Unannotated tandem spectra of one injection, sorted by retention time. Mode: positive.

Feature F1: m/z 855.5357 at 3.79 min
MZ	Relative intensity
112.077	3
296.204	3
304.206	4
305.208	3
326.186	3
417.283	11
418.288	4
439.271	100
440.272	28
441.277	4

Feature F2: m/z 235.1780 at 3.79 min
MZ	Relative intensity
105.075	51
107.051	95
163.041	100
164.041	32
168.979	33
186.019	38
198.073	46
224.249	22

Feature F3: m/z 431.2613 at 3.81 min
MZ	Relative intensity
112.075	100
113.083	64
119.051	51
136.079	33
155.121	30
183.116	55
190.086	55
230.116	32
300.051	40
318.182	95

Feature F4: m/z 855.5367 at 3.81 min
MZ	Relative intensity
304.204	12
335.805	7
379.359	6
410.037	8
417.287	26
438.971	7
439.269	100
440.268	30
465.545	7
509.743	6

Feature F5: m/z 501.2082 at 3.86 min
MZ	Relative intensity
99.985	61
110.141	72
132.082	100
133.085	54
157.081	60
204.117	51
299.073	54
307.129	51
375.960	62
392.019	59

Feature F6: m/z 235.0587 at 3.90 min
MZ	Relative intensity
107.050	32
108.006	22
119.041	14
121.062	19
131.003	18
155.835	16
160.075	18
163.040	100
168.976	14
198.931	14

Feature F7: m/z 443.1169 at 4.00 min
MZ	Relative intensity
148.083	15
191.070	64
191.119	35
192.073	19
195.019	13
223.015	100
225.015	27
251.008	9
252.010	9
276.099	11

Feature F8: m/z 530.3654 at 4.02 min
MZ	Relative intensity
105.072	50
112.078	98
120.044	25
155.120	52
183.115	69
193.133	25
268.898	30
304.203	100
305.208	30
324.759	26

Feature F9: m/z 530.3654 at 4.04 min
MZ	Relative intensity
112.077	100
148.078	23
155.115	30
183.113	62
193.136	67
194.141	22
199.182	33
304.206	54
305.214	25
527.955	29

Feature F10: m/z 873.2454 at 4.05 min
MZ	Relative intensity
146.058	36
189.053	59
191.073	43
204.066	81
250.106	33
320.093	34
391.128	100
417.026	37
437.135	72
744.458	32

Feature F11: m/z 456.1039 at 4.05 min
MZ	Relative intensity
131.056	50
146.059	100
174.093	52
189.062	53
192.088	57
204.065	54
231.108	52
232.041	53
391.126	68
392.139	80

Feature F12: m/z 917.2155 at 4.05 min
MZ	Relative intensity
181.090	18
433.969	18
481.102	100
482.104	56
565.966	21
565.980	19
646.044	20
677.986	29
773.450	19
790.000	28

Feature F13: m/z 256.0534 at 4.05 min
MZ	Relative intensity
99.006	82
102.950	72
115.062	74
135.036	100
140.048	66
146.064	90
215.090	67
231.759	97
232.966	75
249.037	79

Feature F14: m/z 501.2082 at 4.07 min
MZ	Relative intensity
130.066	34
132.082	100
146.060	28
162.059	20
174.053	32
177.100	30
187.087	22
248.029	16
296.048	16
384.060	16

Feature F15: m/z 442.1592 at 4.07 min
MZ	Relative intensity
133.028	7
148.050	9
148.076	8
160.056	7
160.079	7
163.077	23
176.046	9
191.071	100
192.073	25
233.073	10

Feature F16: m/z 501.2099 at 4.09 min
MZ	Relative intensity
110.947	28
119.130	30
132.080	100
133.082	27
146.061	47
163.081	38
187.091	49
217.083	28
307.111	48
426.793	28

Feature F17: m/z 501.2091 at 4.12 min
MZ	Relative intensity
163.078	39
176.045	41
187.090	39
191.074	47
261.125	39
274.310	38
278.037	100
296.041	72
337.964	37
357.062	43

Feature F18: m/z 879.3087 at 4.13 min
MZ	Relative intensity
191.072	86
193.077	17
255.117	17
276.099	17
402.915	17
437.159	25
440.160	100
441.144	35
443.172	19
688.709	23

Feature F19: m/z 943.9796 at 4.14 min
MZ	Relative intensity
191.073	46
280.036	100
296.038	43
312.035	57
313.027	41
340.023	42
504.086	43
525.063	43
696.487	46
943.993	99

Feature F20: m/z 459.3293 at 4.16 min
MZ	Relative intensity
105.071	38
112.078	78
122.098	26
142.180	17
181.915	17
213.101	93
233.166	31
238.098	100
298.063	17
315.090	21

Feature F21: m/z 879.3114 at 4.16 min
MZ	Relative intensity
161.850	41
191.069	69
191.117	30
192.064	67
250.103	33
353.258	36
440.157	100
512.077	34
520.107	29
787.925	32

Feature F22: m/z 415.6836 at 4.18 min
MZ	Relative intensity
105.071	19
130.064	25
131.070	21
132.082	100
133.083	19
256.100	13
257.107	20
269.108	12
270.123	28
344.126	15

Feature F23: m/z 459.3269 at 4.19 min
MZ	Relative intensity
105.069	24
112.081	28
124.958	26
191.076	37
213.101	100
216.157	25
233.170	24
238.090	64
271.196	26
298.064	35

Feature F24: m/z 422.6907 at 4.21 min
MZ	Relative intensity
130.066	44
132.081	100
144.084	53
163.040	26
173.107	43
186.954	24
187.081	27
193.044	26
270.054	28
298.842	22

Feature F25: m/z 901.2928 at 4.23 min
MZ	Relative intensity
213.100	100
214.102	13
215.115	5
231.109	6
238.095	36
239.100	11
298.063	17
462.148	70
463.151	31
464.146	9

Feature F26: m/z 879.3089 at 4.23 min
MZ	Relative intensity
163.077	5
191.071	100
191.119	20
192.075	6
192.119	3
234.083	4
250.105	5
276.080	6
440.165	47
441.173	14

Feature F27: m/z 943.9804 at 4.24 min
MZ	Relative intensity
191.071	37
271.053	26
278.038	54
280.034	32
312.021	33
338.005	36
502.078	100
503.086	36
504.085	45
669.221	29

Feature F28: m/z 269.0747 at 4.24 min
MZ	Relative intensity
102.079	50
105.077	53
132.055	51
133.035	49
148.051	78
163.077	85
191.073	100
192.088	48
201.760	50
204.035	48

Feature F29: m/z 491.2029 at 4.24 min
MZ	Relative intensity
187.082	33
191.070	64
226.975	35
237.065	33
263.000	30
428.872	38
453.908	38
470.069	34
481.163	30
491.210	100

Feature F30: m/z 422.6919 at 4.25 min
MZ	Relative intensity
105.073	14
114.951	18
130.065	67
132.081	100
144.080	37
158.056	14
159.087	14
173.110	14
226.167	15
270.126	16

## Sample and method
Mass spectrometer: maXis
Material: natural product library compound MLS001146633
Run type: standard
Method: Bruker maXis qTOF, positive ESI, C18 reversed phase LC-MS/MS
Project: NIH Natural Products Library
